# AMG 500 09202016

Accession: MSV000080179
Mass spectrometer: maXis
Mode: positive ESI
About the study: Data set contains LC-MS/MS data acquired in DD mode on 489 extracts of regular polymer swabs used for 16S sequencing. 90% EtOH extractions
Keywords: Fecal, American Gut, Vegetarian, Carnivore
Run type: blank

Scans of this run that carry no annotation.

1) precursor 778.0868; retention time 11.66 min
Peak	m/z (Th)	Abund
1	119.0907	5
2	153.9877	5
3	241.9445	7
4	243.9384	23
5	244.9308	6
6	246.9218	7
7	248.9181	17
8	338.9263	6
9	357.9485	13
10	449.9557	11
11	469.9585	9
12	541.9658	13
13	561.9805	10
14	570.1051	6
15	579.9863	5
16	689.1609	6
17	693.9954	100
18	694.9881	11
19	696.0171	5
20	701.9213	7
21	736.0365	44
22	737.0411	11

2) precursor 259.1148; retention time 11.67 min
Peak	m/z (Th)	Abund
1	95.0892	8
2	108.0850	6
3	163.1147	7
4	199.1111	6
5	256.8676	6
6	257.0946	10
7	259.1161	100

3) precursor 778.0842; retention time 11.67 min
Peak	m/z (Th)	Abund
1	163.1488	3
2	224.9979	4
3	243.9391	8
4	245.9358	5
5	248.9183	5
6	264.9325	3
7	297.9306	6
8	317.9387	5
9	327.9834	5
10	409.9406	3
11	427.9588	3
12	429.9487	7
13	449.9544	11
14	542.9810	3
15	561.9795	16
16	562.0532	3
17	579.9796	4
18	693.9897	100
19	695.0032	13
20	736.0370	18
21	771.7357	3
22	776.4573	4

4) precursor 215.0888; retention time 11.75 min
Peak	m/z (Th)	Abund
1	83.0843	3
2	95.0840	4
3	122.0805	2
4	215.0881	100

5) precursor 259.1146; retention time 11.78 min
Peak	m/z (Th)	Abund
1	126.0550	6
2	129.0930	12
3	205.1913	9
4	226.8783	4
5	226.8974	8
6	236.8745	5
7	240.2711	4
8	257.1062	5
9	259.1178	100

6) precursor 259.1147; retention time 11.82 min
Peak	m/z (Th)	Abund
1	133.1015	6
2	173.0880	8
3	194.0961	4
4	240.2670	5
5	241.1544	8
6	257.2711	6
7	259.1112	100

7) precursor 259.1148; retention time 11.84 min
Peak	m/z (Th)	Abund
1	121.0519	8
2	170.9702	6
3	201.0270	9
4	235.8476	5
5	259.1124	100

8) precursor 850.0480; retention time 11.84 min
Peak	m/z (Th)	Abund
1	243.9399	3
2	245.9368	8
3	246.9198	3
4	359.9452	2
5	543.9654	4
6	563.9711	4
7	655.9715	2
8	675.9827	12
9	693.9835	2
10	808.0003	100
11	809.0032	13
12	809.9958	2
13	850.0450	8

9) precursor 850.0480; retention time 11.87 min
Peak	m/z (Th)	Abund
1	175.9867	3
2	228.9136	3
3	245.9378	8
4	246.9192	5
5	248.9155	3
6	319.9347	3
7	543.9562	2
8	563.9681	4
9	655.9789	3
10	675.9802	11
11	693.9844	2
12	695.9956	2
13	808.0016	100
14	809.0037	14
15	850.0478	7

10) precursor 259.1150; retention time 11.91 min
Peak	m/z (Th)	Abund
1	109.1001	12
2	145.1040	9
3	174.0373	8
4	221.8896	7
5	224.8732	5
6	259.1125	100

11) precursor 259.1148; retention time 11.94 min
Peak	m/z (Th)	Abund
1	171.0296	5
2	201.0282	9
3	230.2482	8
4	237.9579	5
5	240.2377	3
6	241.2907	7
7	257.0981	8
8	259.1113	100

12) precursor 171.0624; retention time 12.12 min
Peak	m/z (Th)	Abund
1	94.0441	13
2	112.0749	8
3	122.0946	13
4	141.9541	8
5	171.0620	100
